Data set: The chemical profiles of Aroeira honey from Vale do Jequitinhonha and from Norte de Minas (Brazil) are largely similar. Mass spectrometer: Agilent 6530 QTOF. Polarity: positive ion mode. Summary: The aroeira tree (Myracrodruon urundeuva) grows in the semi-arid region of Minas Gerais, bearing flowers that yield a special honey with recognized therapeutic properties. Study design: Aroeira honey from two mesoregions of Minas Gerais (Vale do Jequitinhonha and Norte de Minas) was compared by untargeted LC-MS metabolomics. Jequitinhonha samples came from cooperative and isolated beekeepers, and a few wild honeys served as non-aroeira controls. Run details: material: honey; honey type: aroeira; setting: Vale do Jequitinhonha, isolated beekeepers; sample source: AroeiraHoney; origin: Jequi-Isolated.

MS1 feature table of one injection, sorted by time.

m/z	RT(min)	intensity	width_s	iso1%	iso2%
198.934	2.14	1.3e3	5	-	-
122.950	2.16	2.2e3	7	-	-
273.185	2.16	1.6e3	16	-	-
179.067	2.16	1.4e3	4	-	-
353.301	2.17	1.1e3	5	-	-
138.964	2.17	2.8e3	6	-	-
118.086	2.17	2.2e3	5	-	-
134.893	2.17	1.7e3	6	-	-
445.797	2.17	1.1e3	5	-	-
381.145	2.18	4.3e3	6	26	-
234.148	2.18	1.5e3	7	-	-
193.932	2.18	1.2e3	3	-	-
274.140	2.19	2.4e3	4	-	-
140.957	2.19	2.1e3	6	-	-
152.981	2.19	1.7e3	6	-	-
241.945	2.20	2.0e3	7	-	-
141.002	2.20	1.3e3	7	-	-
203.054	2.21	1.6e3	8	-	-
431.242	2.22	1.8e3	7	-	-
130.007	2.22	1.8e3	4	-	-
565.346	2.22	1.1e3	5	-	-
258.900	2.23	1.8e3	3	-	-
196.877	2.23	1.2e3	6	-	-
264.844	2.24	4.9e3	3	-	-
124.923	2.24	4.3e3	3	-	-
212.852	2.24	4.2e3	4	-	-
336.845	2.24	3.7e3	3	-	-
266.843	2.24	3.3e3	3	-	-
190.912	2.24	2.2e3	2	-	-
326.818	2.24	1.5e3	3	-	-
320.869	2.24	1.5e3	3	-	-
434.766	2.24	1.4e3	2	-	-
358.835	2.24	1.2e3	2	-	-
409.271	2.25	3.6e3	7	-	-
280.819	2.25	3.3e3	3	-	-
516.728	2.25	1.3e3	2	-	-
457.273	2.27	1.9e3	6	-	-
122.097	2.27	1.9e3	5	-	-
441.189	2.27	1.1e3	4	-	-
430.244	2.28	3.6e3	6	-	-
106.065	2.28	4.6e3	9	-	-
144.066	2.28	4.3e3	4	-	-
126.055	2.28	1.2e3	3	-	-
246.096	2.29	3.1e3	3	-	-
413.265	2.29	3.1e3	8	-	-
356.087	2.29	1.3e3	4	-	-
288.108	2.30	3.1e3	3	-	-
156.077	2.30	3.1e3	5	-	-
256.129	2.30	2.6e3	5	-	-
164.091	2.30	2.3e3	4	-	-
174.076	2.30	1.5e3	4	-	-
340.114	2.30	1.4e3	6	-	-
114.058	2.30	1.4e3	3	-	-
122.058	2.30	1.4e3	6	-	-
158.082	2.30	1.3e3	4	-	-
282.109	2.31	4.8e3	6	-	-
224.113	2.31	4.3e3	3	-	-
480.183	2.31	3.0e3	11	-	-
236.112	2.31	2.4e3	3	-	-
138.964	2.31	2.3e3	6	-	-
294.118	2.31	1.6e3	4	-	-
200.092	2.31	1.2e3	2	-	-
386.164	2.31	1.1e3	7	-	-
118.920	2.32	4.2e3	6	-	-
319.139	2.32	3.0e3	5	-	-
312.130	2.32	2.6e3	4	25	-
170.082	2.32	2.3e3	7	-	-
120.954	2.32	2.0e3	6	-	-
166.959	2.32	1.2e3	6	-	-
486.184	2.32	1.2e3	5	-	-
234.149	2.32	1.1e3	4	-	-
170.080	2.33	1.3e3	4	-	-
152.979	2.33	1.2e3	7	-	-
161.059	2.33	1.2e3	7	-	-
414.269	2.33	1.1e3	7	-	-
128.951	2.34	1.8e3	7	-	-
122.966	2.34	1.6e3	9	-	-
134.893	2.34	1.3e3	6	-	-
133.928	2.34	1.2e3	6	-	-
125.034	2.34	2.7e3	7	-	-
302.144	2.34	2.7e3	6	-	-
131.930	2.34	2.5e3	6	-	-
118.087	2.34	2.4e3	7	-	-
152.071	2.34	2.1e3	6	-	-
104.009	2.34	1.5e3	6	-	-
391.285	2.34	1.2e3	6	-	-
113.965	2.34	1.2e3	7	-	-
109.944	2.34	1.1e3	6	-	-
100.932	2.35	1.5e3	8	-	-
152.904	2.36	1.5e3	7	-	-
265.024	2.37	4.8e3	2	-	-
229.119	2.37	3.5e3	4	-	-
140.960	2.37	1.8e3	4	-	-
254.996	2.37	1.5e3	3	-	-
280.996	2.37	1.4e3	3	-	-
141.002	2.37	1.2e3	5	-	-
225.036	2.37	1.1e3	2	-	-
114.092	2.38	3.5e3	3	-	-
316.995	2.38	3.4e3	3	-	-
279.041	2.38	2.9e3	4	-	-
348.129	2.38	2.7e3	8	-	-
274.091	2.38	2.4e3	5	-	-
202.072	2.38	2.3e3	5	-	-
404.095	2.38	2.0e3	6	-	-
212.925	2.38	1.9e3	2	-	-
190.102	2.38	1.7e3	9	-	-
130.993	2.38	1.6e3	3	-	-
451.031	2.39	4.8e3	4	-	-
497.058	2.39	3.9e3	3	-	-
154.134	2.39	3.5e3	3	-	-
388.121	2.39	3.1e3	3	-	-
220.116	2.39	2.9e3	5	-	-
218.103	2.39	2.3e3	3	-	-
252.145	2.39	1.9e3	5	-	-
110.012	2.39	1.8e3	8	-	-
172.975	2.39	1.8e3	3	-	-
453.029	2.39	1.6e3	4	-	-
169.008	2.39	1.6e3	4	-	-
330.118	2.39	1.4e3	3	-	-
471.185	2.39	1.3e3	2	-	-
138.056	2.39	1.2e3	3	-	-
363.173	2.39	1.2e3	4	-	-
263.128	2.39	1.1e3	2	-	-
405.096	2.39	1.1e3	3	-	-
307.062	2.39	4.8e3	3	-	-
216.087	2.39	4.7e3	8	-	-
265.050	2.39	4.5e3	3	-	-
295.011	2.39	4.4e3	4	-	-
234.990	2.39	4.4e3	4	-	-
397.073	2.39	3.6e3	4	-	-
187.018	2.39	3.6e3	3	-	-
126.948	2.39	3.6e3	3	-	-
428.179	2.39	3.5e3	3	-	-
216.980	2.39	3.1e3	9	-	-
174.077	2.39	3.0e3	4	-	-
229.029	2.39	2.7e3	3	-	-
414.161	2.39	2.7e3	4	-	-
205.030	2.39	2.6e3	2	-	-
332.967	2.39	2.3e3	4	-	-
126.970	2.39	2.1e3	5	-	-
202.107	2.39	2.0e3	3	-	-
259.039	2.39	2.0e3	3	-	-
111.055	2.39	2.0e3	4	-	-
412.181	2.39	1.9e3	5	-	-
171.023	2.39	1.9e3	3	-	-
337.173	2.39	1.8e3	7	-	-
156.959	2.39	1.8e3	3	-	-
277.049	2.39	1.7e3	3	-	-
140.024	2.39	1.6e3	8	-	-
288.111	2.39	1.6e3	5	-	-
154.086	2.39	1.4e3	3	-	-
185.029	2.39	1.4e3	3	-	-
410.167	2.39	1.4e3	3	-	-
481.079	2.39	1.3e3	5	-	-
350.146	2.39	1.2e3	5	-	-
470.186	2.39	1.1e3	7	-	-
230.102	2.39	1.1e3	11	-	-
316.103	2.39	1.1e3	4	-	-
170.034	2.40	4.8e3	5	-	-
102.055	2.40	4.0e3	3	-	-
161.029	2.40	3.9e3	5	-	-
187.078	2.40	3.8e3	5	-	-
220.081	2.40	3.7e3	5	-	-
290.123	2.40	2.7e3	8	-	-
405.051	2.40	2.5e3	3	-	-
449.004	2.40	2.1e3	3	-	-
183.049	2.40	2.1e3	3	-	-
198.969	2.40	2.0e3	8	-	-
349.070	2.40	1.8e3	3	-	-
440.177	2.40	1.6e3	4	-	-
458.186	2.40	1.6e3	3	-	-
396.150	2.40	1.6e3	4	-	-
368.154	2.40	1.4e3	8	-	-
236.993	2.40	1.2e3	4	-	-
387.043	2.40	1.2e3	3	-	-
321.050	2.41	4.9e3	2	-	-
547.145	2.41	4.3e3	3	-	-
337.023	2.41	3.8e3	2	-	-
361.085	2.41	3.1e3	2	-	-
261.029	2.41	3.0e3	5	-	-
280.058	2.41	2.3e3	3	-	-
268.102	2.41	2.0e3	4	-	-
495.022	2.41	2.0e3	3	-	-
567.101	2.41	1.7e3	3	-	-
131.019	2.41	1.4e3	7	-	-
387.091	2.41	1.1e3	3	-	-
525.161	2.42	4.6e3	2	-	-
451.113	2.42	4.3e3	2	-	-
704.210	2.42	4.0e3	2	-	-
363.602	2.42	3.8e3	4	-	-
277.103	2.42	3.8e3	3	-	-
776.235	2.42	3.4e3	3	65	-
729.159	2.42	2.9e3	3	-	-
273.080	2.42	2.2e3	3	-	-
695.711	2.42	2.0e3	2	-	-
186.077	2.42	2.0e3	13	-	-
784.220	2.42	1.7e3	3	56	-
857.762	2.42	1.6e3	5	-	-
295.113	2.42	1.6e3	4	-	-
703.196	2.42	1.6e3	2	-	-
172.061	2.42	1.4e3	5	-	-
445.123	2.42	1.2e3	5	-	-
270.063	2.43	3.6e3	3	-	-
132.066	2.43	2.8e3	3	-	-
308.169	2.43	2.6e3	8	-	-
140.986	2.43	2.6e3	5	-	-
290.079	2.43	2.2e3	4	-	-
201.051	2.44	3.0e3	3	-	-
649.219	2.44	2.4e3	8	-	-
124.991	2.44	2.4e3	8	-	-
811.271	2.44	1.6e3	6	-	-
192.047	2.44	2.4e3	4	-	-
234.993	2.44	2.4e3	4	-	-
152.023	2.44	2.2e3	6	-	-
487.172	2.44	1.9e3	5	-	-
938.285	2.44	1.4e3	5	86	-
282.074	2.45	2.9e3	6	-	-
182.997	2.45	2.7e3	9	-	-
101.008	2.45	1.6e3	7	-	-
283.068	2.45	1.3e3	5	-	-
263.061	2.46	4.1e3	5	-	-
381.143	2.46	3.8e3	3	-	-
102.091	2.46	3.5e3	3	-	-
522.203	2.46	3.0e3	4	-	-
486.181	2.46	2.2e3	17	-	-
152.987	2.46	1.7e3	8	-	-
345.059	2.46	1.3e3	5	-	-
259.084	2.47	4.0e3	4	-	-
505.195	2.47	3.8e3	9	35	-
524.652	2.47	3.7e3	6	-	-
489.100	2.47	3.6e3	4	-	-
435.135	2.47	3.5e3	2	36	-
264.078	2.47	2.7e3	4	-	-
434.621	2.47	2.5e3	3	-	-
117.055	2.47	2.4e3	10	-	-
345.101	2.47	1.9e3	5	-	-
516.158	2.47	1.9e3	3	45	-
167.030	2.47	1.8e3	3	-	-
159.077	2.47	1.7e3	8	-	-
148.057	2.47	1.6e3	2	-	-
280.052	2.47	1.5e3	3	-	-
767.232	2.47	1.4e3	5	-	-
344.088	2.47	1.4e3	4	-	-
523.139	2.47	1.4e3	5	-	-
202.042	2.47	1.4e3	6	-	-
920.282	2.47	1.3e3	8	-	-
194.054	2.47	1.2e3	5	-	-
442.103	2.47	1.1e3	3	-	-
397.044	2.48	4.8e3	4	-	-
125.023	2.48	4.5e3	7	-	-
364.083	2.48	4.5e3	4	-	-
274.108	2.48	4.2e3	7	-	-
180.087	2.48	4.0e3	5	-	-
161.062	2.48	3.9e3	6	-	-
153.055	2.48	3.7e3	7	-	-
515.145	2.48	3.6e3	3	-	-
101.024	2.48	3.3e3	4	-	-
146.023	2.48	2.9e3	7	-	-
129.054	2.48	2.6e3	7	-	-
133.064	2.48	2.5e3	5	-	-
361.081	2.48	2.4e3	3	-	-
213.079	2.48	2.3e3	5	-	-
630.224	2.48	2.1e3	5	-	-
217.053	2.48	1.9e3	4	-	-
425.114	2.48	1.6e3	4	-	-
379.030	2.48	1.6e3	2	-	-
677.197	2.48	1.5e3	3	-	-
113.070	2.48	1.4e3	2	-	-
492.142	2.48	1.3e3	6	-	-
453.096	2.48	1.2e3	7	-	-
596.672	2.48	1.2e3	2	-	-
155.027	2.49	4.3e3	5	-	-
195.066	2.49	4.3e3	5	-	-
189.055	2.49	4.2e3	5	-	-
119.049	2.49	3.8e3	5	-	-
311.074	2.49	3.6e3	5	-	-
256.082	2.49	3.5e3	6	-	-
176.093	2.49	3.3e3	4	-	-
351.108	2.49	3.0e3	4	-	-
137.023	2.49	3.0e3	5	-	-
255.095	2.49	2.8e3	5	-	-
179.072	2.49	2.5e3	5	-	-
565.178	2.49	2.5e3	4	-	-
307.011	2.49	2.4e3	4	-	-
141.055	2.49	2.3e3	6	-	-
125.061	2.49	2.3e3	4	-	-
114.056	2.49	2.2e3	12	-	-
405.138	2.49	2.2e3	4	-	-
217.048	2.49	1.9e3	4	-	-
236.061	2.49	1.8e3	5	-	-
238.073	2.49	1.6e3	6	-	-
196.064	2.49	1.5e3	5	-	-
167.070	2.49	1.4e3	3	-	-
455.117	2.49	1.3e3	3	-	-
157.049	2.49	1.2e3	8	-	-
450.163	2.49	1.1e3	4	-	-
379.104	2.50	4.8e3	5	30	-
403.125	2.50	4.8e3	4	23	-
757.242	2.50	4.6e3	5	47	-
107.050	2.50	4.6e3	5	-	-
137.060	2.50	4.3e3	5	-	-
729.244	2.50	3.9e3	4	35	-
901.281	2.50	3.1e3	5	46	-
183.065	2.50	2.8e3	4	-	-
121.065	2.50	2.7e3	4	-	-
613.193	2.50	2.6e3	6	-	-
243.087	2.50	2.6e3	5	-	-
103.040	2.50	2.2e3	7	-	-
175.040	2.50	2.0e3	6	-	-
208.064	2.50	2.0e3	6	-	-
919.292	2.50	1.8e3	4	-	-
703.208	2.50	1.8e3	4	-	-
891.296	2.50	1.8e3	3	-	-
133.050	2.50	1.7e3	4	-	-
542.154	2.50	1.6e3	3	-	-
469.166	2.50	1.5e3	4	-	-
345.105	2.50	1.4e3	7	-	-
245.114	2.50	1.4e3	5	-	-
151.075	2.50	1.4e3	3	-	-
105.070	2.50	1.4e3	4	-	-
197.081	2.50	1.3e3	2	-	-
472.185	2.50	1.1e3	5	-	-
217.070	2.50	1.1e3	4	-	-
631.217	2.50	1.1e3	5	-	-
205.053	2.50	4.4e3	5	18	-
559.166	2.50	3.8e3	4	29	-
282.117	2.50	3.7e3	5	-	-
204.087	2.50	3.6e3	14	-	-
187.060	2.50	1.9e3	5	-	-
333.092	2.50	1.9e3	3	-	-
487.168	2.50	1.8e3	5	-	-
173.045	2.50	1.7e3	4	-	-
721.220	2.50	1.6e3	5	-	-
685.192	2.50	1.3e3	4	-	-
130.085	2.50	1.2e3	4	-	-
121.029	2.51	3.2e3	6	-	-
369.117	2.51	3.2e3	4	-	-
1063.334	2.51	1.5e3	4	-	-
667.248	2.51	1.3e3	8	-	-
471.183	2.52	4.3e3	6	-	-
113.024	2.52	2.2e3	8	-	-
653.191	2.52	2.1e3	9	-	-
797.233	2.52	1.7e3	7	-	-
453.161	2.52	1.3e3	3	-	-
132.065	2.52	1.1e3	2	-	-
276.109	2.53	3.5e3	5	-	-
1319.411	2.53	2.3e3	5	67	42
296.135	2.53	2.0e3	6	-	-
421.134	2.53	1.8e3	5	-	-
249.115	2.53	1.7e3	7	-	-
147.121	2.53	1.4e3	4	-	-
687.177	2.54	4.7e3	7	29	-
666.245	2.54	4.0e3	8	-	-
100.077	2.54	2.5e3	4	-	-
110.067	2.54	1.6e3	5	-	-
828.299	2.54	1.1e3	6	-	-
1157.359	2.55	3.4e3	5	47	41
308.171	2.55	2.2e3	3	-	-
361.080	2.55	1.8e3	3	-	-
1481.470	2.55	1.3e3	3	74	-
234.134	2.55	1.1e3	4	-	-
374.166	2.55	3.5e3	7	-	-
242.101	2.55	1.6e3	7	-	-
1177.352	2.55	1.1e3	8	-	-
1082.329	2.55	1.1e3	6	68	-
1334.405	2.55	1.1e3	3	86	-
216.119	2.56	2.6e3	5	-	-
250.129	2.56	1.8e3	4	-	-
371.086	2.56	1.6e3	4	-	-
1172.359	2.56	1.5e3	5	79	-
280.053	2.56	1.2e3	3	-	-
440.180	2.56	1.2e3	5	-	-
185.042	2.57	4.7e3	3	-	-
310.098	2.57	4.4e3	4	-	-
397.043	2.57	3.2e3	4	-	-
274.078	2.57	2.8e3	4	-	-
686.202	2.57	2.8e3	10	64	-
739.159	2.57	2.4e3	4	-	-
853.257	2.57	2.4e3	9	41	-
349.127	2.57	2.3e3	6	-	-
767.232	2.57	2.3e3	6	78	-
1100.840	2.57	2.1e3	7	-	-
290.161	2.57	2.1e3	12	-	-
210.077	2.57	2.0e3	3	-	-
929.281	2.57	2.0e3	6	60	-
308.172	2.57	2.0e3	4	-	-
143.019	2.57	1.8e3	3	-	-
307.012	2.57	1.8e3	3	-	-
1091.332	2.57	1.7e3	6	73	-
289.057	2.57	1.7e3	3	-	-
320.143	2.57	1.6e3	3	-	-
1015.301	2.57	1.5e3	7	-	-
606.695	2.57	1.5e3	3	-	-
202.107	2.57	1.3e3	3	-	-
577.108	2.57	1.3e3	3	-	-
228.088	2.57	1.3e3	4	-	-
198.104	2.57	1.2e3	3	-	-
531.087	2.57	1.2e3	9	-	-
515.143	2.57	1.2e3	6	-	-
168.068	2.57	1.1e3	4	-	-
